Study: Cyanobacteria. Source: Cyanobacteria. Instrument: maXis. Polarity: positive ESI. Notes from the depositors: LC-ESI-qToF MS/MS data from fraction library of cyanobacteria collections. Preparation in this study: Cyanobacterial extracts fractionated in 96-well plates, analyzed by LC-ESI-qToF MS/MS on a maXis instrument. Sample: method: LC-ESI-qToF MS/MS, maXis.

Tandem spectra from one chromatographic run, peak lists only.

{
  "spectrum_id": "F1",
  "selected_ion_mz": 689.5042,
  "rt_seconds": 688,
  "ions": [[687.656, 999], [687.560, 824], [686.703, 542], [686.606, 409], [685.603, 457], [623.616, 313], [558.617, 308], [349.229, 313], [266.026, 414], [227.002, 303]]
}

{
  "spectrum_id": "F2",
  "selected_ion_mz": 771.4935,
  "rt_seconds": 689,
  "ions": [[769.799, 231], [769.699, 296], [769.547, 278], [635.065, 315], [635.026, 262], [567.031, 274], [499.020, 373], [431.019, 299], [227.007, 999], [159.000, 188]]
}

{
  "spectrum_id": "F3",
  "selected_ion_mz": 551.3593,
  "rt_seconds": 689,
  "ions": [[549.531, 308], [548.597, 324], [484.507, 281], [481.375, 999], [433.480, 275], [326.359, 340], [254.311, 281], [228.202, 286], [217.217, 356], [155.108, 265]]
}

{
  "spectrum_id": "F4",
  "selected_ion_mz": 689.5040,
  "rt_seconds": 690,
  "ions": [[689.500, 999], [687.494, 197], [687.383, 64], [686.539, 79], [686.443, 102], [685.432, 98], [526.372, 59], [271.075, 75], [226.953, 59], [158.962, 67]]
}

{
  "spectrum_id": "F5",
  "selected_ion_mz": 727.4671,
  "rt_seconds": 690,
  "ions": [[727.462, 999], [725.574, 69], [725.528, 75], [724.687, 56], [724.514, 74], [723.533, 57], [686.436, 122], [685.440, 83], [593.823, 57], [227.199, 69]]
}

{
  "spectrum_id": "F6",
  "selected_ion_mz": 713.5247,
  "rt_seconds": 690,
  "ions": [[713.516, 999], [711.439, 318], [659.598, 75], [602.574, 81], [463.321, 71], [345.235, 96], [271.144, 84], [226.952, 145], [218.196, 71], [175.172, 97]]
}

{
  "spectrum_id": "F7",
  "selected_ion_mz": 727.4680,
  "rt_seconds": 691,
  "ions": [[727.462, 999], [725.540, 76], [725.487, 76], [723.501, 128], [686.438, 158], [685.436, 237], [683.569, 60], [657.382, 83], [615.882, 63], [123.080, 61]]
}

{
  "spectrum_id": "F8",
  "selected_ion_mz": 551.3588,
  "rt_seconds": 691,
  "ions": [[551.357, 999], [549.456, 83], [549.408, 192], [548.618, 145], [548.471, 109], [481.262, 331], [343.975, 86], [261.108, 95], [235.176, 79], [227.162, 82]]
}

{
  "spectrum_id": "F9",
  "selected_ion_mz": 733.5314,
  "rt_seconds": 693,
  "ions": [[733.524, 999], [731.568, 115], [535.394, 78], [471.316, 68], [430.913, 81], [362.924, 91], [263.195, 65], [229.158, 69], [226.954, 140], [158.965, 80]]
}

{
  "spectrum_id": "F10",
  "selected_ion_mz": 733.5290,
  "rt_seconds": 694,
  "ions": [[733.523, 999], [731.578, 36], [731.525, 33], [729.568, 25], [729.482, 31], [498.891, 28], [226.951, 39], [200.159, 25], [158.967, 39], [143.086, 29]]
}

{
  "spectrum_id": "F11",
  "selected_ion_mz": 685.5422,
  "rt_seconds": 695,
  "ions": [[685.533, 771], [683.512, 192], [683.431, 999], [519.384, 138], [440.363, 95], [379.915, 94], [344.229, 106], [271.082, 102], [227.199, 290], [165.095, 176]]
}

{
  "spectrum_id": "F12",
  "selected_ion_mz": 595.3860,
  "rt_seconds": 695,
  "ions": [[595.382, 999], [593.489, 91], [593.460, 111], [562.364, 117], [533.631, 97], [525.291, 330], [339.260, 99], [226.957, 130], [207.072, 97], [172.098, 96]]
}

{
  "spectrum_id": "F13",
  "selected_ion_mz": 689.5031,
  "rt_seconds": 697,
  "ions": [[689.494, 999], [687.542, 24], [687.508, 10], [687.428, 6], [686.537, 12], [685.533, 8], [563.354, 6], [337.237, 6], [271.080, 6], [227.200, 8]]
}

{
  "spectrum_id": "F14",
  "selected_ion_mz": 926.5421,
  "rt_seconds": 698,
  "ions": [[926.529, 286], [924.557, 640], [923.561, 675], [645.263, 476], [613.243, 409], [543.220, 208], [538.224, 573], [537.223, 999], [494.560, 265], [226.949, 201]]
}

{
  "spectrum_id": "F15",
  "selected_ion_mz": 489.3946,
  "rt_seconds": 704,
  "ions": [[487.434, 999], [487.385, 209], [486.505, 227], [486.401, 267], [364.316, 198], [352.995, 220], [266.019, 285], [184.933, 212], [174.990, 209], [159.004, 263]]
}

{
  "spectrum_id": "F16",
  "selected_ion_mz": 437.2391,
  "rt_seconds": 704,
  "ions": [[435.480, 707], [435.385, 999], [435.295, 541], [434.381, 729], [314.938, 520], [301.150, 468], [261.131, 479], [215.137, 479], [213.224, 541], [209.169, 510]]
}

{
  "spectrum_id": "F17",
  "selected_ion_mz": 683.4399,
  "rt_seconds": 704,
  "ions": [[681.699, 383], [681.615, 645], [681.532, 537], [617.321, 320], [571.481, 337], [358.227, 365], [247.274, 325], [228.252, 325], [227.253, 999], [227.002, 405]]
}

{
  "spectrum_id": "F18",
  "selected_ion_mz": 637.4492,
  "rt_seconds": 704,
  "ions": [[635.621, 205], [634.604, 211], [569.441, 360], [431.013, 492], [376.334, 278], [375.334, 999], [363.009, 798], [292.312, 211], [227.005, 755], [159.000, 226]]
}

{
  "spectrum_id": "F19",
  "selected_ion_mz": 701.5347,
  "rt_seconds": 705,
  "ions": [[699.688, 546], [699.555, 180], [698.708, 165], [698.650, 390], [567.024, 205], [499.013, 216], [431.013, 533], [363.010, 152], [227.005, 999], [159.000, 205]]
}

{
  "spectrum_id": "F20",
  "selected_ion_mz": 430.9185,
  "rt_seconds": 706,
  "ions": [[429.362, 52], [429.319, 159], [429.279, 86], [429.242, 66], [362.920, 60], [228.957, 53], [227.955, 55], [226.951, 999], [165.094, 46], [158.965, 116]]
}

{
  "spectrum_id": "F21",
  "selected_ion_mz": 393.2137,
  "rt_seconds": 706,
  "ions": [[393.209, 999], [391.299, 59], [390.255, 49], [375.365, 47], [207.140, 67], [190.130, 50], [189.160, 44], [158.962, 75], [149.033, 56], [121.101, 44]]
}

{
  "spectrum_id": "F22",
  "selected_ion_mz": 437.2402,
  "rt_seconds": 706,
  "ions": [[437.235, 999], [434.388, 93], [376.215, 85], [371.172, 102], [320.866, 84], [296.331, 79], [295.140, 82], [291.154, 73], [284.293, 67], [185.893, 69]]
}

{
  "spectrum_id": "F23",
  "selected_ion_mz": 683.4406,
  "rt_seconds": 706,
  "ions": [[683.432, 999], [681.502, 91], [680.453, 105], [663.161, 73], [616.465, 88], [613.349, 83], [464.878, 79], [297.277, 97], [227.200, 177], [226.949, 149]]
}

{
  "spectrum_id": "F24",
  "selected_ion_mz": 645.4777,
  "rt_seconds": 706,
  "ions": [[645.468, 999], [643.491, 277], [643.449, 139], [643.361, 244], [255.176, 118], [236.982, 114], [226.956, 172], [158.968, 132], [150.130, 118], [111.120, 132]]
}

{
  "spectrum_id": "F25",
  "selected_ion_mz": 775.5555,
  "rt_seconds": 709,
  "ions": [[775.546, 905], [772.630, 194], [772.488, 634], [771.539, 179], [771.484, 316], [757.531, 205], [449.337, 230], [350.195, 196], [349.198, 999], [226.949, 158]]
}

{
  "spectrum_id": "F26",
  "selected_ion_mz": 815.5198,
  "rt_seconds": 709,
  "ions": [[815.511, 999], [813.571, 250], [812.529, 153], [539.255, 157], [536.263, 185], [535.263, 590], [362.931, 166], [227.953, 139], [226.951, 250], [151.134, 136]]
}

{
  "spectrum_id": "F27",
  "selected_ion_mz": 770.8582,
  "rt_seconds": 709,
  "ions": [[768.520, 424], [767.519, 731], [706.620, 204], [498.898, 259], [463.301, 302], [430.910, 218], [362.922, 493], [349.196, 343], [226.949, 999], [158.963, 333]]
}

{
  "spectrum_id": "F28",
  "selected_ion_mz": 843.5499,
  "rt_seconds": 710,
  "ions": [[843.542, 943], [841.601, 154], [566.244, 531], [565.246, 999], [521.250, 170], [506.216, 123], [504.253, 310], [503.242, 647], [401.943, 123], [226.953, 165]]
}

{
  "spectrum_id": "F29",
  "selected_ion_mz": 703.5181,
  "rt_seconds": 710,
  "ions": [[703.512, 999], [701.534, 161], [700.513, 67], [639.430, 65], [566.888, 113], [430.913, 338], [362.930, 159], [319.231, 78], [226.953, 235], [158.961, 114]]
}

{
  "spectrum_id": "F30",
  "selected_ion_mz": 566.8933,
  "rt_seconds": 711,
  "ions": [[565.340, 210], [564.431, 225], [520.587, 210], [502.276, 167], [430.907, 176], [362.928, 999], [294.939, 243], [226.953, 714], [158.965, 370], [90.978, 164]]
}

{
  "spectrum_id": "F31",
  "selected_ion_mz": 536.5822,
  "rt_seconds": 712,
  "ions": [[536.576, 999], [533.862, 95], [520.571, 79], [516.475, 92], [507.323, 79], [494.546, 77], [469.940, 95], [205.118, 79], [187.062, 82], [103.884, 88]]
}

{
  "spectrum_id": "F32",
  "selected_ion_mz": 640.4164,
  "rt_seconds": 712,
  "ions": [[640.412, 999], [637.471, 514], [637.437, 189], [637.203, 177], [569.315, 184], [417.268, 211], [375.247, 208], [362.920, 168], [283.267, 340], [127.043, 186]]
}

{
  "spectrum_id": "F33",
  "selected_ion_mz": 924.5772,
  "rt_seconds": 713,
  "ions": [[924.567, 999], [646.268, 160], [645.266, 558], [614.246, 153], [613.241, 175], [538.230, 337], [537.225, 572], [495.562, 94], [494.565, 154], [226.950, 151]]
}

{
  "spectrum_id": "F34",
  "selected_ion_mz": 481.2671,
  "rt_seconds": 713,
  "ions": [[479.276, 500], [479.244, 232], [442.306, 484], [441.296, 999], [435.246, 232], [345.907, 218], [280.298, 237], [278.094, 222], [217.100, 222], [148.162, 222]]
}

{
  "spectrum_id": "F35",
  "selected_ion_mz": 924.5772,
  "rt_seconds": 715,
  "ions": [[924.564, 999], [646.269, 398], [645.267, 769], [614.243, 267], [613.239, 497], [538.227, 328], [537.224, 835], [496.565, 148], [494.564, 290], [226.951, 241]]
}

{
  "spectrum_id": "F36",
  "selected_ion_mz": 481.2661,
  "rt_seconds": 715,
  "ions": [[481.260, 999], [479.505, 66], [454.783, 66], [442.302, 129], [441.298, 136], [438.460, 67], [347.166, 69], [329.186, 70], [307.219, 88], [203.179, 69]]
}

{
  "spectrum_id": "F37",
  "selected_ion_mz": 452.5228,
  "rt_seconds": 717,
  "ions": [[452.518, 999], [450.203, 38], [413.272, 53], [395.266, 56], [394.214, 63], [386.239, 56], [371.169, 53], [323.179, 56], [270.322, 80], [256.300, 52]]
}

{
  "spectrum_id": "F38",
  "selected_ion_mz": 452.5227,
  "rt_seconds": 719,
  "ions": [[452.520, 999], [450.365, 76], [450.298, 52], [450.256, 40], [449.294, 41], [420.251, 41], [393.460, 60], [385.243, 54], [372.163, 43], [371.173, 41]]
}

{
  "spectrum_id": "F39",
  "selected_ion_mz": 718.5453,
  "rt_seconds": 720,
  "ions": [[718.538, 101], [716.514, 105], [715.511, 205], [701.512, 207], [611.369, 777], [499.244, 999], [447.905, 173], [419.276, 360], [226.948, 117], [165.087, 106]]
}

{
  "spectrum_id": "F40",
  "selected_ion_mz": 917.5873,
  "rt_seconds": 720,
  "ions": [[917.578, 999], [645.274, 376], [639.282, 618], [579.262, 330], [552.270, 338], [551.264, 554], [537.228, 506], [503.238, 318], [495.565, 332], [226.954, 364]]
}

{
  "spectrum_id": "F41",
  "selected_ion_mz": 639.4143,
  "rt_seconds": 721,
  "ions": [[637.451, 677], [636.473, 371], [570.317, 326], [569.315, 386], [418.262, 316], [417.258, 999], [375.257, 480], [369.343, 346], [311.289, 390], [226.949, 371]]
}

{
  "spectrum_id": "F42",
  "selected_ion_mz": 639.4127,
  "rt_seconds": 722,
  "ions": [[639.408, 999], [637.448, 208], [637.367, 81], [569.310, 217], [436.971, 72], [417.257, 184], [401.940, 85], [375.253, 118], [311.296, 126], [151.142, 68]]
}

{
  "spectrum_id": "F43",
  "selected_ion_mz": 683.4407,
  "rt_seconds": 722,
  "ions": [[683.433, 999], [681.509, 123], [679.473, 75], [618.505, 72], [463.371, 63], [456.369, 62], [431.287, 77], [289.149, 94], [275.126, 75], [158.970, 108]]
}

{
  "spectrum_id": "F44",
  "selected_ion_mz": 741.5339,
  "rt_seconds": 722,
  "ions": [[741.524, 999], [739.551, 84], [657.500, 59], [656.495, 165], [655.492, 164], [569.458, 66], [498.913, 80], [494.376, 77], [430.916, 80], [265.965, 69]]
}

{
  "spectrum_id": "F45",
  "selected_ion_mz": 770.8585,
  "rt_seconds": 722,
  "ions": [[768.528, 310], [767.523, 335], [566.888, 222], [543.274, 250], [498.899, 377], [430.917, 330], [362.922, 400], [265.967, 247], [226.949, 999], [158.964, 375]]
}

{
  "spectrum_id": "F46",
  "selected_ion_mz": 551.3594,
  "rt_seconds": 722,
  "ions": [[551.353, 999], [549.569, 101], [549.432, 107], [549.338, 127], [482.263, 119], [481.260, 201], [298.340, 130], [287.146, 105], [282.311, 130], [226.267, 102]]
}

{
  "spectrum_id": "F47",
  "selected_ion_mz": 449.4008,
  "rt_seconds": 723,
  "ions": [[449.395, 999], [352.126, 90], [329.248, 96], [273.165, 94], [243.942, 330], [231.098, 115], [226.951, 111], [189.136, 100], [173.026, 96], [122.095, 86]]
}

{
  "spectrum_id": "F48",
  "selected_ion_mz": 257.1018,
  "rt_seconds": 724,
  "ions": [[257.100, 999], [255.181, 55], [255.158, 55], [255.120, 59], [202.137, 51], [189.080, 53], [187.065, 63], [172.109, 62], [123.938, 60], [123.042, 55]]
}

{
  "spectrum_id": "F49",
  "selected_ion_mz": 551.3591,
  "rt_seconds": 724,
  "ions": [[551.353, 999], [549.466, 117], [549.413, 105], [549.313, 107], [548.464, 104], [503.238, 123], [482.266, 114], [481.258, 250], [171.069, 99], [131.089, 99]]
}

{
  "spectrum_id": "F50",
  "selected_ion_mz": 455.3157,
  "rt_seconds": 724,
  "ions": [[453.796, 122], [453.520, 761], [453.262, 148], [452.518, 999], [452.297, 79], [450.226, 71], [419.248, 72], [185.040, 72], [175.024, 71], [141.130, 94]]
}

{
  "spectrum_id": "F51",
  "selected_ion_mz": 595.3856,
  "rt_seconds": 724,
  "ions": [[595.382, 999], [593.488, 78], [593.403, 139], [530.318, 61], [526.298, 133], [525.293, 137], [511.166, 60], [463.032, 62], [294.936, 79], [226.954, 108]]
}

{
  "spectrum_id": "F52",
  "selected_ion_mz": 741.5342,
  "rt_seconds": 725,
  "ions": [[741.526, 999], [739.690, 18], [739.588, 20], [739.526, 21], [656.495, 44], [655.491, 151], [569.448, 36], [493.375, 17], [430.906, 23], [226.948, 23]]
}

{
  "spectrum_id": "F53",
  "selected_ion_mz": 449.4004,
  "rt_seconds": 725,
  "ions": [[449.396, 999], [447.329, 87], [447.276, 76], [447.224, 68], [447.146, 98], [446.942, 71], [367.090, 67], [327.254, 74], [243.939, 64], [226.949, 156]]
}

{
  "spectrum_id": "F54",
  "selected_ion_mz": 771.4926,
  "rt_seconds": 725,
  "ions": [[771.483, 999], [768.517, 138], [767.526, 132], [702.847, 112], [659.524, 112], [463.318, 137], [430.914, 155], [362.931, 172], [226.950, 609], [158.968, 183]]
}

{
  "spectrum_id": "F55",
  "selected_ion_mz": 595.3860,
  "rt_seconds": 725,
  "ions": [[595.379, 999], [593.491, 125], [593.324, 87], [578.497, 88], [529.987, 81], [525.289, 142], [331.175, 72], [226.949, 100], [213.070, 73], [185.897, 77]]
}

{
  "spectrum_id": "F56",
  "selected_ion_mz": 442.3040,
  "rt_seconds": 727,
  "ions": [[442.300, 999], [439.471, 147], [439.234, 183], [399.248, 276], [377.364, 171], [339.395, 165], [315.166, 144], [275.116, 150], [230.122, 156], [226.955, 162]]
}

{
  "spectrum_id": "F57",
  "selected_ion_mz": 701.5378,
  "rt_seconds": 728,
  "ions": [[699.697, 250], [699.645, 258], [699.135, 260], [631.574, 188], [567.014, 404], [431.008, 877], [363.009, 288], [227.004, 999], [161.002, 193], [158.999, 461]]
}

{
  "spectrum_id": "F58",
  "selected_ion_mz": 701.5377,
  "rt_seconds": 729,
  "ions": [[699.690, 435], [698.622, 236], [635.016, 211], [499.016, 264], [445.391, 211], [431.008, 838], [430.949, 195], [363.010, 242], [227.002, 999], [159.000, 254]]
}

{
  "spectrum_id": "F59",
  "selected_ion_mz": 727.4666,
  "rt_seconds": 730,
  "ions": [[725.681, 881], [724.655, 737], [686.584, 999], [685.592, 999], [661.689, 737], [657.484, 785], [499.352, 761], [455.417, 726], [363.000, 797], [262.163, 642]]
}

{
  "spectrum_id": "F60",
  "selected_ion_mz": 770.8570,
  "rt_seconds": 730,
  "ions": [[768.771, 120], [768.637, 130], [767.687, 120], [635.015, 243], [567.016, 198], [499.011, 333], [431.011, 511], [363.009, 139], [227.003, 999], [159.001, 243]]
}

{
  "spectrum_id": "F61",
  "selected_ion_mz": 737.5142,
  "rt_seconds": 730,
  "ions": [[719.698, 118], [656.640, 370], [655.635, 999], [606.031, 102], [570.576, 120], [513.376, 116], [431.012, 124], [363.004, 99], [227.005, 202], [159.000, 127]]
}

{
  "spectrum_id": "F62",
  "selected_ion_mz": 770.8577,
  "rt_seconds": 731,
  "ions": [[768.538, 214], [767.515, 196], [634.873, 339], [566.889, 370], [498.902, 729], [430.913, 490], [401.944, 184], [362.927, 255], [226.953, 999], [158.963, 200]]
}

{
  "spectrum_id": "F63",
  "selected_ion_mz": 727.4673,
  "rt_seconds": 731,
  "ions": [[727.460, 999], [725.488, 81], [686.435, 72], [685.431, 73], [631.516, 76], [601.434, 71], [523.890, 67], [381.356, 71], [350.202, 74], [226.951, 74]]
}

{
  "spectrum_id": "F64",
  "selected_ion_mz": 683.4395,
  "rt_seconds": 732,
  "ions": [[681.704, 958], [681.653, 807], [663.643, 739], [639.654, 999], [613.478, 725], [344.302, 835], [297.350, 712], [283.270, 712], [227.241, 739], [227.004, 999]]
}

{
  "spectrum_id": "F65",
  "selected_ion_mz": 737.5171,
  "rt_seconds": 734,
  "ions": [[735.935, 375], [735.857, 284], [655.811, 999], [625.684, 291], [513.506, 621], [499.150, 269], [373.386, 276], [266.092, 280], [227.061, 549], [159.042, 352]]
}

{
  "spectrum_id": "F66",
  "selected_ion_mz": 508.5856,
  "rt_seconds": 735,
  "ions": [[508.580, 999], [506.804, 286], [506.549, 167], [505.676, 171], [468.661, 182], [435.452, 163], [371.333, 308], [301.306, 156], [266.094, 171], [211.231, 174]]
}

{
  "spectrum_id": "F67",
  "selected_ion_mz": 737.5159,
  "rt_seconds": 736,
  "ions": [[735.900, 879], [735.841, 619], [733.911, 486], [668.841, 573], [667.843, 519], [655.805, 786], [625.681, 546], [513.508, 999], [229.270, 566], [227.059, 946]]
}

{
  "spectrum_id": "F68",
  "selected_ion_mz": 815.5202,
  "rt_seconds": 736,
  "ions": [[813.985, 780], [813.917, 853], [813.873, 999], [812.849, 865], [811.967, 878], [811.831, 719], [811.696, 780], [541.573, 719], [363.097, 804], [266.279, 731]]
}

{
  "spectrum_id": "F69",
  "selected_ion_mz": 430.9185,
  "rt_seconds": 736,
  "ions": [[429.378, 65], [428.484, 58], [428.433, 40], [295.083, 58], [287.299, 37], [228.066, 54], [227.101, 39], [227.061, 999], [159.040, 284], [91.021, 41]]
}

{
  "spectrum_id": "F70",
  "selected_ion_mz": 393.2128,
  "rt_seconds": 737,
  "ions": [[391.386, 999], [390.441, 746], [349.349, 647], [257.194, 577], [227.063, 943], [174.163, 675], [159.043, 436], [149.090, 493], [130.128, 507], [122.155, 718]]
}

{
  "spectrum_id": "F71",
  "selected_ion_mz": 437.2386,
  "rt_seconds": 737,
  "ions": [[435.494, 987], [435.434, 549], [434.495, 999], [431.443, 674], [423.153, 699], [305.906, 637], [303.127, 724], [301.111, 599], [273.154, 562], [233.095, 562]]
}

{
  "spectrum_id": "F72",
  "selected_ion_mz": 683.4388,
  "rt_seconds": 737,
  "ions": [[681.848, 999], [663.774, 637], [639.840, 637], [616.788, 787], [613.627, 624], [559.756, 662], [431.116, 600], [227.057, 774], [223.178, 600], [209.201, 612]]
}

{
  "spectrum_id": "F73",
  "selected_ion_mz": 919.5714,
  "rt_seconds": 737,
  "ions": [[918.007, 392], [645.580, 469], [643.583, 379], [626.565, 348], [625.561, 999], [623.581, 320], [565.511, 427], [503.485, 269], [477.493, 307], [227.062, 285]]
}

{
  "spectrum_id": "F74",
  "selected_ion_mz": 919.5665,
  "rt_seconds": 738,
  "ions": [[918.017, 584], [643.587, 562], [639.584, 311], [626.570, 539], [625.562, 999], [623.584, 472], [593.508, 356], [591.538, 307], [579.556, 315], [565.513, 299]]
}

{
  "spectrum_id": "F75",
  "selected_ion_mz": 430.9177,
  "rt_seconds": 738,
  "ions": [[415.441, 106], [363.093, 82], [347.295, 69], [345.312, 57], [326.163, 69], [295.075, 67], [229.186, 69], [228.063, 98], [227.060, 999], [159.040, 216]]
}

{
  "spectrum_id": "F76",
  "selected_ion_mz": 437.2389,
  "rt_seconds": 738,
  "ions": [[435.478, 769], [434.490, 945], [376.422, 621], [371.339, 594], [301.107, 702], [252.995, 999], [227.054, 607], [193.173, 742], [184.974, 634], [127.135, 648]]
}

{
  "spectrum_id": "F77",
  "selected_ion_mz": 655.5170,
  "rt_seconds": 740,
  "ions": [[653.734, 535], [653.685, 815], [652.718, 448], [621.707, 416], [570.602, 432], [448.116, 575], [299.335, 455], [227.061, 999], [159.040, 647], [150.137, 487]]
}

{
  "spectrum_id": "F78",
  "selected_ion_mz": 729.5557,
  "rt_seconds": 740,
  "ions": [[727.900, 270], [727.807, 999], [686.769, 316], [685.765, 305], [497.591, 142], [363.100, 110], [357.376, 129], [343.390, 107], [229.266, 118], [227.058, 112]]
}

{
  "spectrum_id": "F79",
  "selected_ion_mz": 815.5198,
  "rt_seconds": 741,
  "ions": [[813.956, 738], [813.852, 982], [812.936, 530], [812.848, 999], [811.955, 617], [811.849, 539], [555.492, 556], [534.521, 547], [494.794, 687], [227.058, 574]]
}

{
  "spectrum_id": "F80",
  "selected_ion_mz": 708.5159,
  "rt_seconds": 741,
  "ions": [[706.833, 272], [664.781, 521], [663.771, 538], [639.702, 352], [607.684, 315], [552.596, 561], [551.594, 544], [496.510, 505], [495.503, 999], [439.413, 345]]
}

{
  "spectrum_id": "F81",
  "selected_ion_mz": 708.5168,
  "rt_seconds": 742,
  "ions": [[664.778, 391], [663.771, 570], [608.677, 165], [607.679, 247], [552.595, 196], [551.593, 530], [496.507, 501], [495.504, 999], [440.413, 122], [439.412, 359]]
}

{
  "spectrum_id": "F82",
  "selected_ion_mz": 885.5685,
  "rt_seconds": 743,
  "ions": [[815.916, 317], [610.568, 349], [609.558, 604], [608.578, 633], [608.548, 349], [607.577, 457], [607.543, 999], [592.540, 326], [548.500, 317], [533.517, 470]]
}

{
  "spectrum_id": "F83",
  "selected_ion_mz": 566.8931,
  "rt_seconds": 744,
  "ions": [[566.896, 220], [564.925, 118], [523.820, 163], [522.813, 455], [431.121, 463], [364.105, 269], [363.102, 663], [295.083, 190], [227.061, 999], [159.042, 245]]
}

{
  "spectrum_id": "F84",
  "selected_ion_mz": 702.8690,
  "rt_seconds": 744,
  "ions": [[702.872, 523], [663.770, 831], [567.167, 254], [551.593, 569], [499.137, 351], [495.504, 999], [439.415, 182], [431.120, 811], [227.062, 494], [159.039, 396]]
}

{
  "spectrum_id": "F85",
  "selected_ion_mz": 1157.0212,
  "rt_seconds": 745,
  "ions": [[680.514, 22], [635.245, 22], [533.581, 24], [499.136, 26], [496.809, 127], [495.808, 480], [494.804, 999], [441.504, 21], [327.384, 24], [227.062, 65]]
}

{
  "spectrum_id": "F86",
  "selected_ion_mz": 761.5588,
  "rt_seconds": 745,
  "ions": [[759.942, 405], [759.819, 330], [758.988, 345], [685.759, 325], [607.671, 305], [551.608, 290], [495.495, 350], [426.470, 320], [227.060, 999], [159.043, 599]]
}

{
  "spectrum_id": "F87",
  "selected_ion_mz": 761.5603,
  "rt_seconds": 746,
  "ions": [[759.934, 811], [759.819, 543], [759.259, 433], [758.998, 590], [693.877, 433], [693.156, 441], [685.767, 999], [431.114, 449], [266.093, 464], [207.197, 511]]
}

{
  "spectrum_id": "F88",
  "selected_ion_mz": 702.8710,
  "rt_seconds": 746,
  "ions": [[702.874, 304], [663.776, 854], [551.592, 593], [499.143, 234], [495.504, 999], [439.414, 359], [431.123, 511], [363.098, 374], [227.061, 683], [159.039, 301]]
}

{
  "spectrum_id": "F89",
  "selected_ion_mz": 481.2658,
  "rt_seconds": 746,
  "ions": [[479.471, 576], [479.284, 299], [478.770, 270], [478.391, 284], [441.510, 999], [371.417, 350], [346.070, 299], [244.058, 277], [242.230, 437], [222.084, 314]]
}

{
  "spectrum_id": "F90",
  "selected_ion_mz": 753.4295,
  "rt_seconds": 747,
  "ions": [[751.896, 60], [709.718, 82], [687.767, 90], [686.765, 512], [685.840, 60], [685.762, 999], [499.135, 63], [227.061, 195], [159.039, 76], [94.110, 84]]
}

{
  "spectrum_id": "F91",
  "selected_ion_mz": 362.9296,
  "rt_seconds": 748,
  "ions": [[361.401, 54], [361.357, 67], [361.317, 82], [361.283, 51], [227.060, 975], [217.031, 52], [161.047, 49], [159.040, 999], [102.132, 46], [91.026, 51]]
}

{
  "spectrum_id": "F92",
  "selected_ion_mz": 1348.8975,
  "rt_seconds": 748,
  "ions": [[705.216, 26], [693.721, 25], [688.768, 26], [687.767, 127], [686.766, 575], [685.763, 999], [663.781, 32], [635.178, 27], [567.146, 30], [227.059, 72]]
}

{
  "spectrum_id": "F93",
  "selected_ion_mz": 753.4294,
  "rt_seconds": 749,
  "ions": [[750.920, 158], [711.725, 86], [687.773, 129], [686.764, 497], [685.763, 999], [683.764, 99], [419.448, 98], [227.060, 87], [201.049, 127], [94.109, 169]]
}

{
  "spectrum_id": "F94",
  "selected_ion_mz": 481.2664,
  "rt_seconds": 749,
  "ions": [[479.557, 686], [479.472, 979], [478.560, 862], [441.506, 999], [408.688, 686], [352.317, 901], [303.253, 960], [261.174, 842], [251.109, 921], [246.307, 823]]
}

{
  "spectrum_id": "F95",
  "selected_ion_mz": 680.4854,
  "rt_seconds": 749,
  "ions": [[665.773, 143], [664.773, 441], [663.772, 999], [608.685, 105], [607.682, 150], [552.592, 94], [551.589, 309], [496.506, 280], [495.502, 812], [439.413, 291]]
}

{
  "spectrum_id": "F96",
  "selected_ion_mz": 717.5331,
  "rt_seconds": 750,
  "ions": [[715.901, 488], [715.861, 587], [715.777, 517], [715.736, 459], [714.790, 511], [649.819, 459], [448.116, 999], [363.100, 656], [227.059, 691], [159.038, 441]]
}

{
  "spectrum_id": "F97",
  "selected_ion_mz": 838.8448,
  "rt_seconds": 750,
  "ions": [[703.199, 298], [685.770, 107], [635.184, 129], [567.158, 335], [431.123, 132], [363.102, 151], [227.060, 589], [176.227, 193], [174.166, 155], [173.162, 999]]
}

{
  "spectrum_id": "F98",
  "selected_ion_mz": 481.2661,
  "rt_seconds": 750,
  "ions": [[442.522, 290], [441.507, 999], [399.391, 229], [371.339, 229], [346.188, 251], [345.288, 212], [305.037, 223], [189.103, 240], [183.189, 251], [142.126, 218]]
}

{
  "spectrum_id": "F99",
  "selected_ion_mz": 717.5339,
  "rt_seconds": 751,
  "ions": [[717.534, 999], [715.568, 10], [714.568, 13], [713.581, 13], [663.454, 10], [583.883, 15], [447.904, 26], [446.892, 15], [362.929, 27], [226.953, 19]]
}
